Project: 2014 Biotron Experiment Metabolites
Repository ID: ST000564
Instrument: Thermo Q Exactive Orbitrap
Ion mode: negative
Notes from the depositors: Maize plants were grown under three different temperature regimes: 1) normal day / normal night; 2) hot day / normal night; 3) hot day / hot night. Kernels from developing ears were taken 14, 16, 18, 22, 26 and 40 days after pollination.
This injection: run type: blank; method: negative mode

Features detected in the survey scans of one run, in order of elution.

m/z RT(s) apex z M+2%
343.905 58 2.2e4 - -
310.857 58 2.0e4 - -
324.882 58 2.0e4 - -
274.885 58 1.8e4 - -
390.873 58 1.6e4 - -
128.975 58 8.6e4 - -
181.932 58 5.7e4 - -
124.983 58 5.7e4 - -
316.896 58 5.3e4 - -
248.887 58 4.8e4 - -
328.903 58 4.6e4 - -
202.961 58 3.7e4 - -
368.889 58 3.5e4 - -
374.906 58 3.0e4 - -
420.906 58 2.5e4 - -
342.872 58 2.3e4 - -
308.863 58 2.2e4 - -
244.897 58 2.2e4 - -
115.920 58 1.9e4 - -
160.912 58 1.8e4 - -
530.864 58 1.8e4 - -
171.002 58 1.8e4 - -
216.853 58 1.7e4 - -
154.898 58 1.5e4 - -
254.926 58 1.1e5 - -
306.918 58 6.2e4 - -
268.868 58 2.6e4 - -
262.911 58 2.4e4 - -
508.875 58 1.8e4 - -
254.916 59 2.7e4 - -
140.986 59 2.5e4 - -
384.884 59 2.2e4 - -
327.906 59 2.0e4 - -
192.971 59 2.0e4 - -
173.007 59 8.4e4 - -
322.913 59 5.4e4 - -
178.904 59 2.5e4 - -
216.928 59 2.4e4 - -
400.856 59 2.2e4 - -
390.900 59 1.9e4 - -
250.965 59 1.6e4 - -
240.923 59 1.6e4 - -
126.979 59 1.4e5 - -
252.903 59 5.3e4 - -
294.915 59 2.7e4 - -
317.951 59 2.3e4 - -
275.852 59 2.2e4 - -
198.894 59 2.0e4 - -
272.954 59 2.0e4 - -
379.921 59 1.9e4 - -
164.905 59 1.9e4 - -
242.921 59 1.9e4 - -
314.874 59 1.7e4 - -
171.941 60 7.1e4 - -
186.939 60 2.9e4 - -
246.936 60 2.4e4 - -
132.967 60 1.8e4 - -
236.887 60 1.7e4 - -
182.941 60 1.7e4 - -
142.996 60 1.5e5 - -
264.881 60 5.1e4 - -
168.946 60 2.8e4 - -
427.858 60 2.0e4 - -
396.891 60 2.0e4 - -
210.983 60 1.8e4 - -
226.918 60 1.7e4 - -
246.886 60 5.2e4 - -
194.966 60 3.3e4 - -
222.920 61 6.0e4 - -
112.954 61 2.1e4 - -
292.833 61 1.6e4 - -
174.934 61 7.6e4 - -
340.876 61 1.9e4 - -
334.911 61 1.2e5 - -
388.874 61 6.6e4 - -
396.881 61 2.8e4 - -
524.847 61 2.5e4 - -
150.983 62 4.6e4 - -
99.008 62 3.6e4 - -
302.895 62 3.4e4 - -
247.923 62 2.7e4 - -
470.886 62 1.6e4 - -
135.030 62 6.5e4 - -
272.890 62 3.6e4 - -
370.883 62 2.9e4 - -
330.899 62 2.1e4 - -
311.934 62 2.0e4 - -
266.847 62 2.0e4 - -
224.861 62 1.6e4 - -
165.040 63 1.6e4 - -
204.902 63 4.4e4 - -
332.915 63 1.6e4 - -
186.986 63 7.3e4 - -
142.996 64 1.3e5 - -
180.923 64 1.1e5 - -
194.946 64 1.7e4 - -
142.947 64 3.1e4 - -
259.918 64 2.0e4 - -
430.861 64 1.7e4 - -
472.832 65 2.1e4 - -
138.020 66 1.5e4 - -
320.886 66 1.2e5 - -
76.011 66 1.7e4 - -
150.983 67 4.1e4 - -
118.998 68 1.2e5 - -
196.894 68 8.5e4 - -
182.921 68 7.7e4 - -
103.003 70 2.6e4 - -
200.940 70 2.4e4 - -
146.961 70 1.3e5 - -
84.990 70 6.9e4 - -
149.009 70 5.0e4 - -
133.014 70 3.7e4 - -
344.866 70 2.8e4 - -
115.001 70 2.4e4 - -
90.981 70 1.6e4 - -
173.926 70 9.8e4 - -
318.869 70 2.3e4 - -
355.819 70 1.8e4 - -
218.923 71 2.0e4 - -
302.899 71 1.9e4 - -
130.014 71 1.8e4 - -
375.842 72 1.6e4 - -
84.008 72 1.5e4 - -
174.926 73 1.6e4 - -
146.961 73 1.5e5 - -
189.889 73 1.8e4 - -
144.923 74 1.1e5 - -
330.879 75 1.6e4 - -
320.924 75 1.9e4 - -
340.876 75 1.8e4 - -
153.030 76 1.5e4 - -
146.961 76 1.2e5 - -
91.013 77 2.7e4 - -
334.923 77 1.9e4 - -
157.012 78 3.9e4 - -
256.937 78 2.2e4 - -
196.885 78 2.1e4 - -
88.966 78 1.5e4 - -
178.815 79 2.2e4 - -
134.993 79 1.7e4 - -
88.978 80 2.4e4 - -
412.853 81 2.0e4 - -
129.936 81 4.5e4 - -
88.997 81 2.5e4 - -
366.861 82 2.5e4 - -
160.918 82 3.3e4 - -
352.904 83 1.9e4 - -
227.900 83 2.0e4 - -
134.993 84 1.9e4 - -
171.910 85 3.4e4 - -
188.888 85 1.6e4 - -
161.894 85 1.6e4 - -
75.008 86 1.1e5 - -
78.958 86 3.4e4 - -
520.909 86 1.7e4 - -
99.020 86 1.6e4 - -
99.008 86 4.7e4 - -
259.918 86 1.9e4 - -
358.922 86 1.8e4 - -
436.878 87 1.9e4 - -
234.369 87 1.5e4 - -
103.003 87 2.6e4 - -
198.894 87 2.4e4 - -
242.899 87 2.3e4 - -
127.001 87 2.3e4 - -
404.845 87 2.0e4 - -
212.952 87 1.8e4 - -
134.993 87 2.0e4 - -
365.886 87 1.7e4 - -
146.961 88 1.4e5 - -
344.879 88 5.5e4 - -
334.923 89 2.5e4 - -
84.009 89 2.2e4 - -
90.993 89 5.4e4 - -
118.014 90 3.1e4 - -
142.026 90 1.6e4 - -
134.993 90 2.3e4 - -
320.924 90 2.1e4 - -
524.847 90 1.7e4 - -
146.961 91 1.4e5 - -
194.988 92 1.9e4 - -
248.900 92 1.6e4 - -
100.004 92 1.2e5 - -
164.895 92 1.9e4 - -
130.966 92 1.6e4 - -
275.918 93 2.1e4 - -
140.986 93 1.6e4 - -
322.898 93 6.3e4 - -
208.917 94 2.6e4 - -
302.898 94 1.9e4 - -
232.931 94 1.9e4 - -
300.890 94 1.6e4 - -
134.993 94 2.2e4 - -
244.947 95 2.0e4 - -
327.906 96 1.9e4 - -
88.966 96 1.9e4 - -
234.369 96 1.8e4 - -
190.888 97 2.2e4 - -
169.945 98 2.2e4 - -
134.993 98 1.9e4 - -
115.003 98 1.5e4 - -
174.887 99 1.7e4 - -
159.979 99 2.1e4 - -
317.951 99 1.8e4 - -
139.003 99 1.6e4 - -
146.923 99 8.7e4 - -
116.947 99 2.0e4 - -
101.975 99 1.7e4 - -
112.954 100 1.7e4 - -
114.951 100 1.6e4 - -
112.972 100 2.7e4 - -
310.857 100 1.9e4 - -
187.929 100 1.5e4 - -
232.931 101 1.9e4 - -
178.904 101 1.9e4 - -
155.977 101 1.6e4 - -
322.872 102 2.5e4 - -
256.900 103 7.7e4 - -
134.993 103 2.3e4 - -
189.889 103 1.6e4 - -
172.970 103 2.1e4 - -
244.929 103 2.0e4 - -
194.988 103 1.7e4 - -
222.935 103 1.6e4 - -
202.929 104 2.2e4 - -
232.974 104 2.0e4 - -
123.902 104 1.9e4 - -
103.003 104 1.5e4 - -
146.961 105 1.4e5 - -
126.020 105 2.3e4 - -
340.876 106 2.0e4 - -
134.993 106 1.8e4 - -
143.035 106 1.9e4 - -
355.819 106 1.8e4 - -
334.877 107 2.2e4 - -
184.970 107 1.6e4 - -
201.968 107 5.9e4 - -
78.958 107 3.6e4 - -
262.892 108 2.2e4 - -
128.960 108 2.0e4 - -
126.031 108 1.7e4 - -
178.884 109 3.8e4 - -
134.993 109 2.2e4 - -
205.936 109 2.1e4 - -
141.019 109 1.8e4 - -
75.008 110 8.7e4 - -
131.035 110 2.1e4 - -
155.035 110 1.6e4 - -
318.870 111 2.8e4 - -
155.991 111 1.7e4 - -
208.937 111 1.6e4 - -
137.024 111 2.0e4 - -
320.924 111 1.9e4 - -
302.899 111 1.9e4 - -
117.986 111 2.0e4 - -
454.844 111 1.5e4 - -
146.961 112 1.4e5 - -
220.939 112 1.1e5 - -
254.885 112 4.7e4 - -
204.980 112 1.8e4 - -
236.916 112 1.7e4 - -
232.902 112 1.4e5 - -
134.993 112 2.3e4 - -
282.936 112 1.6e4 - -
229.916 113 4.6e4 - -
222.935 113 1.8e4 - -
205.936 113 1.7e4 - -
322.887 113 1.6e4 - -
195.924 114 1.9e4 - -
103.003 114 1.6e4 - -
75.008 115 9.3e4 - -
98.024 115 7.7e4 - -
111.009 115 2.8e4 - -
90.980 115 1.9e4 - -
98.955 115 1.7e4 - -
244.923 115 1.6e4 - -
123.902 116 1.9e4 - -
217.035 116 1.7e4 - -
189.889 116 1.5e4 - -
134.993 116 1.9e4 - -
160.912 117 1.8e4 - -
123.009 118 3.3e4 - -
173.940 118 1.7e4 - -
146.961 118 1.4e5 - -
374.905 118 1.7e4 - -
100.004 119 1.1e5 - -
232.932 120 1.7e4 - -
256.937 120 1.8e4 - -
112.972 120 2.3e4 - -
118.993 121 3.9e4 - -
132.030 121 1.6e4 - -
127.040 121 1.5e4 - -
520.909 122 1.5e4 - -
244.929 123 2.0e4 - -
87.925 123 1.7e4 - -
236.916 123 1.9e4 - -
113.017 124 1.8e4 - -
96.960 124 1.2e5 - -
146.961 125 1.5e5 - -
524.847 125 1.8e4 - -
134.993 125 1.7e4 - -
158.893 125 1.6e4 - -
464.868 127 1.7e4 - -
470.886 127 1.6e4 - -
110.036 127 2.0e4 - -
140.981 127 1.9e4 - -
78.958 127 3.5e4 - -
92.928 128 1.6e4 - -
140.986 128 1.8e4 - -
111.031 128 1.5e4 - -
352.904 129 2.0e4 - -
404.845 129 1.6e4 - -
75.008 129 8.7e4 - -
216.929 129 2.3e4 - -
102.933 130 1.5e4 - -
266.847 130 1.7e4 - -
116.947 130 1.7e4 - -
134.993 130 1.6e4 - -
190.888 131 1.9e4 - -
302.898 131 1.8e4 - -
454.844 132 1.8e4 - -
134.993 132 1.7e4 - -
292.950 132 1.7e4 - -
126.020 133 2.1e4 - -
472.833 133 2.0e4 - -
396.893 133 1.7e4 - -
374.905 134 1.9e4 - -
113.018 135 1.6e4 - -
404.846 135 1.6e4 - -
75.008 136 8.8e4 - -
114.951 136 2.0e4 - -
134.993 136 1.8e4 - -
202.929 136 2.3e4 - -
112.954 137 1.7e4 - -
340.876 137 1.7e4 - -
259.918 138 1.8e4 - -
302.895 138 2.6e4 - -
137.024 138 2.3e4 - -
194.988 138 1.6e4 - -
90.980 138 1.9e4 - -
134.993 138 1.9e4 - -
195.924 138 1.6e4 - -
90.981 139 1.9e4 - -
178.815 139 1.6e4 - -
330.922 139 2.0e4 - -
182.977 140 1.6e4 - -
112.953 141 1.9e4 - -
142.996 142 1.7e4 - -
194.946 142 1.6e4 - -
117.986 142 1.9e4 - -
134.993 143 1.9e4 - -
118.030 143 1.8e4 - -
265.927 143 1.7e4 - -
146.961 144 1.5e5 - -
91.013 144 3.2e4 - -
134.993 146 1.9e4 - -
436.877 146 1.9e4 - -
326.879 146 1.5e4 - -
264.908 146 3.1e4 - -
118.993 147 3.8e4 - -
121.004 147 1.8e4 - -
146.923 147 6.8e4 - -
284.868 147 1.6e4 - -
412.853 147 1.6e4 - -
100.004 147 9.8e4 - -
225.897 147 1.9e4 - -
163.941 148 1.6e4 - -
524.847 148 1.6e4 - -
112.972 149 2.7e4 - -
134.993 149 2.2e4 - -
256.937 149 2.0e4 - -
232.931 149 1.7e4 - -
146.961 150 1.5e5 - -
248.900 150 2.0e4 - -
302.898 150 2.0e4 - -
402.898 151 4.6e4 - -
262.911 151 2.0e4 - -
94.995 152 1.8e4 - -
282.936 152 1.7e4 - -
140.986 153 1.8e4 - -
256.937 153 2.1e4 - -
198.894 154 2.8e4 - -
111.009 154 2.6e4 - -
126.031 154 1.6e4 - -
420.906 154 1.6e4 - -
136.894 154 1.5e4 - -
266.848 155 1.7e4 - -
75.008 155 7.8e4 - -
386.857 155 2.1e4 - -
312.895 155 1.6e4 - -
134.993 156 1.8e4 - -
125.024 156 2.1e4 - -
132.946 156 1.6e4 - -
232.931 157 1.8e4 - -
257.913 157 1.6e4 - -
127.040 157 1.6e4 - -
134.993 157 2.0e4 - -
192.971 158 1.8e4 - -
249.918 160 1.7e4 - -
